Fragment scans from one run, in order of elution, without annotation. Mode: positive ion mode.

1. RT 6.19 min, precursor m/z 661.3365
209.1174/9999  493.2586/7304  135.0794/7133  494.2640/2978  136.0839/1704  325.1877/1610  393.1870/1573  495.2592/1554  195.0915/1367  373.2036/1367  120.0793/1293  261.1335/1293  107.0475/1255  570.9797/1236  339.2851/1217  173.0965/1199  209.1748/1199  260.9710/1199

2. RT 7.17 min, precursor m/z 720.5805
184.0736/9999  577.5198/2739  322.2686/2116  421.2363/1888  401.8653/1432  164.9385/1411  265.2560/1411  310.3130/1411  153.0537/1390  436.2883/1390  579.5225/1390  322.1794/1369  245.1892/1349  142.9420/1328  159.8208/1307  247.8201/1307  361.2419/1307  544.7535/1307

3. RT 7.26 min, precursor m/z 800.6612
184.0726/9999  264.2699/2314  602.5819/1034  785.6545/778  454.2149/622  125.0035/604  144.0613/595  304.9408/595  204.0883/576  265.2755/576  382.3867/576  603.5804/576  183.9734/567  590.5787/567  607.3641/558  700.4794/558  659.6023/549  184.1101/531

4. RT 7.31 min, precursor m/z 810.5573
184.0736/9999  133.0868/2761  204.0856/2240  264.2683/1946  291.2323/1877  625.5112/1810  210.9868/1697  247.2012/1697  552.4973/1697  273.2305/1493  116.0382/1448  165.0935/1448  333.2339/1448  142.8567/1402  236.1117/1357  367.2556/1357  546.3377/1357  177.1088/1335

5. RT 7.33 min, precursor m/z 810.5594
184.0723/9999  627.5230/1380  551.5042/1213  482.5273/1171  793.5329/1171  208.0011/1144  187.0871/976  204.0892/962  542.4230/962  363.2872/906  393.1942/892  614.1188/879  185.0813/865  198.9976/865  296.1466/865  367.1374/865  645.6055/865  104.1111/851

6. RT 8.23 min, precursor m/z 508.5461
508.5456/9999  284.2930/1775  256.2589/1116  217.2021/797  102.0886/701  127.0722/691  148.8314/659  478.4966/638  360.2645/627  146.0773/616  249.2149/616  495.3837/616  124.9968/595  184.0274/584  419.3176/584  184.0732/574  211.1484/574  316.2311/553

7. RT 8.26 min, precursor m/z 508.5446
508.5449/9999  284.2993/1709  256.2652/1272  184.0730/1092  258.2766/874  291.9196/874  170.0930/848  140.0737/810  261.1629/810  377.2725/810  100.0738/797  343.2242/797  492.5644/797  411.2157/784  186.0768/758  418.2838/758  119.0855/732  185.1019/732

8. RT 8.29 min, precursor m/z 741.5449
184.0709/9999  599.5036/3213  604.5317/2939  168.0705/2468  683.4729/2323  605.5554/2268  313.2764/2232  603.5368/2178  558.4828/2087  559.4945/1905  600.5043/1778  203.1785/1723  146.9794/1597  118.0897/1561  265.2488/1506  375.1942/1488  682.4828/1451  405.3015/1379

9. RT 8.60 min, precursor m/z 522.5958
522.5956/9999  282.2905/997  119.0920/984  179.1095/984  476.5240/957  251.1703/916  118.0833/876  242.2782/876  479.2536/862  99.1159/835  137.0599/795  286.9653/795  352.2165/795  140.0620/782  172.0821/782  185.0803/782  147.1144/768  184.0757/768

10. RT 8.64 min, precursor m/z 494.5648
494.5658/9999  270.3154/420  479.9361/237  448.4792/210  203.1888/207  467.3002/207  337.2001/201  454.4429/201  167.1092/198  289.1919/180  208.1776/177  242.2819/177  443.3080/164  203.0244/161  134.0765/155  135.1143/155  138.1044/155  184.0755/155

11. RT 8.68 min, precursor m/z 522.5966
522.5959/9999  442.8268/1874  520.5762/1568  140.0736/1503  303.1414/1351  293.2047/1285  155.0174/1263  252.9912/1263  284.0129/1220  173.0900/1198  213.0587/1198  261.2303/1198  265.2099/1177  286.2988/1177  464.5156/1177  184.0751/1155  185.0856/1155  477.3573/1111

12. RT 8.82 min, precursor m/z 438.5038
438.5061/9999  95.0831/1399  198.9108/1324  390.2400/1175  101.0730/1157  123.1194/1157  136.1170/1157  96.0898/1138  191.1384/1138  293.2194/1138  228.8861/1100  119.0923/1082  242.2757/1082  225.1901/1063  226.2563/1045  112.1022/1008  161.0902/1008  287.1343/1008

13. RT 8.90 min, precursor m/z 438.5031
438.5031/9999  389.3718/1575  151.0706/1507  93.0720/1485  173.1555/1420  101.0699/1396  402.3516/1396  127.0765/1308  255.2220/1308  271.0297/1308  321.2915/1286  373.7326/1286  123.1214/1241  399.1999/1241  110.1010/1219  116.9863/1219  390.3766/1197  176.0421/1175

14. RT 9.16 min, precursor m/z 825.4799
184.0738/9999  264.2681/2319  305.9817/2195  282.2786/1828  104.1029/1285  823.6458/1243  822.6422/1139  306.9827/1066  185.0745/1045  825.4893/940  283.2768/898  415.2650/857  726.5550/825  508.5378/784  821.6747/784  522.5138/731  496.2422/721  666.4908/710

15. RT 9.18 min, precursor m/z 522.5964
522.5955/9999  270.3187/903  506.5190/628  268.3040/510  520.6639/471  450.4434/464  489.4900/464  158.1541/445  185.0776/431  268.2682/425  168.1105/406  321.2061/392  139.0217/379  264.2695/379  286.3125/379  129.0923/373  267.2534/373  187.1060/366

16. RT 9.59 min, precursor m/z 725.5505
184.0721/9999  337.2735/5034  542.4871/4028  666.4813/3198  361.2719/2881  364.2600/2561  362.2758/2191  543.4996/2156  185.0760/1891  286.3092/1766  203.1748/1608  392.2926/1608  482.5225/1590  279.2629/1572  589.5468/1520  119.0849/1484  266.2876/1431  186.0803/1413

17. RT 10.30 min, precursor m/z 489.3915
489.3884/9999  270.2454/7109  345.3199/6093  125.0592/5859  223.1336/5859  220.2184/5624  165.1599/5546  101.0669/5390  95.0812/5078  111.1131/5078  111.0942/5000  163.1606/5000  167.1097/4765  232.1337/4765  333.2849/4687  423.3697/4687  486.3795/4687  121.0679/4609

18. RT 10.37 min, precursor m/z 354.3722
354.3727/9999  284.2922/2500  184.0716/2137  121.1070/1293  171.0770/1189  231.2101/1155  213.0878/1120  146.9722/1103  172.0847/1086  149.1005/1052  172.1812/1034  297.2144/1034  147.0421/1000  215.1093/1000  283.1695/983  100.0660/965  285.3098/965  116.1055/948

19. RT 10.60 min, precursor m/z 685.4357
685.4375/9999  496.2611/2245  608.3732/2120  553.3286/1684  365.2503/1496  683.6313/1496  99.0902/1455  665.4551/1434  316.2945/1393  144.1448/1330  390.3336/1289  133.0865/1247  594.3783/1227  353.1723/1206  539.8793/1206  554.5309/1206  364.2974/1185  666.3405/1185

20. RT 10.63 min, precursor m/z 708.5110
184.0732/9999  663.4505/3357  608.3925/3186  607.3918/2927  551.3265/2585  664.4564/1903  495.2678/1582  552.3238/1091  665.4585/928  496.2703/818  439.1924/723  565.5597/627  664.5491/614  663.5158/566  565.5262/559  609.3896/559  185.0773/539  87.1013/511

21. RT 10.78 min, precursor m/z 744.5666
605.5513/9999  184.0726/7724  603.5361/4421  606.5535/2700  663.4591/2386  604.5373/1623  664.4594/1127  601.5173/1114  83.0612/1066  602.5194/757  607.3949/612  310.3101/563  85.0756/496  607.5598/454  219.1136/448  629.5496/448  300.2591/436  685.4420/436

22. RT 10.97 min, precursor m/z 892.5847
230.1396/9999  231.1241/6142  232.1308/1493  229.1443/1285  227.1291/1233  663.4399/1104  230.0845/1065  228.1126/1026  149.0702/974  233.1449/948  225.1343/935  663.4687/896  226.1689/870  212.2128/857  232.1806/857  229.0659/844  294.0672/844  415.3099/831

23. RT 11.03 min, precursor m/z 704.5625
663.4517/9999  184.0727/4301  607.3911/4021  339.2886/1670  701.4056/1382  337.2691/1294  563.5392/1197  664.4542/1153  564.5383/1072  605.5402/1057  551.3301/931  606.5488/842  494.5614/791  701.5789/717  561.5247/702  279.2616/643  608.3862/643  702.6390/599

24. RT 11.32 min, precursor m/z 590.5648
308.2950/9999  325.3178/4812  309.2968/4270  590.5632/3120  587.5498/2430  310.3083/2250  588.5528/2184  307.3128/1741  588.5071/1527  588.4603/1362  587.4544/1313  325.2335/1280  124.0907/1248  177.1647/1232  308.1736/1149  466.5487/1100  179.1201/1084  206.1235/1067

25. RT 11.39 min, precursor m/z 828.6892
184.0727/9999  264.2685/3332  648.6293/2395  630.6198/2245  631.6216/2245  618.6147/1488  649.6322/1432  265.2731/1082  650.6419/1044  811.6966/813  812.6812/801  185.0754/769  632.6292/726  264.3125/638  810.6846/607  252.2701/600  253.2733/569  648.6903/563

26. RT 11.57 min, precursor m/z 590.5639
308.2958/9999  590.5686/5917  325.3185/5307  307.3080/3247  587.4929/2668  262.2630/2605  85.0965/2444  125.1324/2347  309.2994/2282  123.1215/2219  548.5977/2186  81.0725/2090  587.5458/2058  264.2626/1961  277.1411/1961  334.3232/1961  317.2216/1897  213.1345/1832

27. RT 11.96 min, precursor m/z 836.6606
836.6569/9999  184.0751/9633  264.2721/2401  361.2701/2090  649.5858/2005  121.0611/1864  494.5645/1864  832.6655/1864  191.1051/1836  185.0783/1808  833.6538/1808  777.6357/1694  834.5508/1694  207.9943/1666  266.2697/1638  282.0968/1638  100.0840/1610  300.0898/1610

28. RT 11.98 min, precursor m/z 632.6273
264.2665/9999  282.2812/4492  618.6163/2519  207.1750/2168  307.3157/1680  81.0724/1640  101.0707/1601  186.1120/1523  121.0681/1504  629.5934/1387  291.2487/1328  630.6042/1328  250.2522/1269  570.2133/1269  313.3492/1250  617.6053/1211  493.5529/1152  265.2678/1113

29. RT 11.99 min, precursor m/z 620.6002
264.2674/9999  618.5975/8896  121.1201/2993  266.2791/2937  247.2070/2849  617.5741/2849  278.2845/2441  252.2702/2296  253.2663/2180  282.2821/2121  133.0850/1919  135.1212/1860  620.5995/1831  550.4748/1802  365.1892/1774  164.1112/1715  239.1509/1715  395.9694/1715

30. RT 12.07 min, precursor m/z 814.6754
184.0732/9999  264.2685/3444  616.6013/2417  617.6033/1859  634.6116/1813  265.2705/1274  282.2788/1229  796.6708/1106  370.3657/1080  635.6143/958  618.6125/926  185.0780/896  604.6077/855  252.2678/752  605.6025/558  266.2694/507  207.9938/471  656.6230/466

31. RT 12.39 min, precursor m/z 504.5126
504.5161/9999  256.2677/4948  119.0874/2405  111.1021/2369  111.0518/2300  109.1018/2230  213.1657/2195  241.2360/2091  304.1559/2055  371.3261/2055  265.2838/2021  502.4897/2021  124.0835/1986  375.3551/1986  492.5764/1986  100.1115/1950  284.2871/1950  501.5301/1950

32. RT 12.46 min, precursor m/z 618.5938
618.5918/9999  264.2671/3144  616.5809/2917  107.0809/2081  615.4945/1877  137.0692/1787  601.5037/1787  155.0943/1765  105.0745/1628  137.0995/1628  140.0760/1561  264.2965/1561  291.2316/1538  482.5484/1448  603.5756/1448  124.0784/1426  175.1281/1426  570.4819/1402

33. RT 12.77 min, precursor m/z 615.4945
615.4919/9999  613.5718/4692  612.6318/4170  229.2432/4028  283.2693/3508  259.2897/3413  481.5121/3222  166.0910/3032  251.1382/3032  340.3021/3032  163.1396/2939  112.0386/2749  539.5870/2749  613.5190/2702  89.0600/2654  118.0809/2654  137.1039/2654  235.2076/2607

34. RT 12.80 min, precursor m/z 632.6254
629.5843/9999  266.2803/8677  179.1570/8485  268.3035/8014  122.0976/7259  137.0294/7168  480.5143/7168  630.5621/7168  537.4789/7072  630.6548/6601  630.1158/6129  485.2979/5846  121.1002/5754  98.0695/5658  264.2669/5562  269.2714/5562  531.4221/5562  97.0760/5471

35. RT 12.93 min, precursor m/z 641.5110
508.5418/9999  641.5107/7699  339.2859/1964  510.5580/1706  207.1273/1627  147.1193/1587  575.5519/1587  337.3172/1567  217.2077/1548  161.1081/1528  189.1618/1507  202.0995/1468  387.3310/1468  416.3957/1409  282.3139/1389  263.2359/1369  306.2471/1369  105.0664/1329

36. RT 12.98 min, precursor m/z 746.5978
184.0737/9999  605.5459/5161  746.6021/4721  606.5489/2074  607.5473/1383  603.5361/1117  604.5390/1077  185.0737/1024  494.5673/984  483.5376/958  268.1376/944  744.5933/891  743.5510/878  551.6501/851  283.2728/838  544.9384/838  240.2740/784  402.0919/784

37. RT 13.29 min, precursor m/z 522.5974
522.5981/9999  232.1086/1248  503.9807/1203  274.8949/917  271.2357/902  352.8134/902  506.6707/887  184.0717/872  138.0974/857  198.0393/857  268.3006/842  109.0979/827  310.8418/812  314.9310/812  326.7982/812  302.0659/797  184.9747/782  464.5070/782

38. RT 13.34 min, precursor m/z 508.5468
508.5448/9999  205.1915/1518  256.2634/1304  231.1256/1254  184.0698/1122  271.9993/1056  286.3272/1056  272.9968/1039  282.3180/1039  259.2871/1023  505.3611/990  163.0207/973  326.1161/940  177.0194/908  220.0411/891  372.1779/891  313.2473/875  261.1373/858

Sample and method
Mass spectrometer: maXis
Run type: blank
Title: WinCF pH Experiments
MassIVE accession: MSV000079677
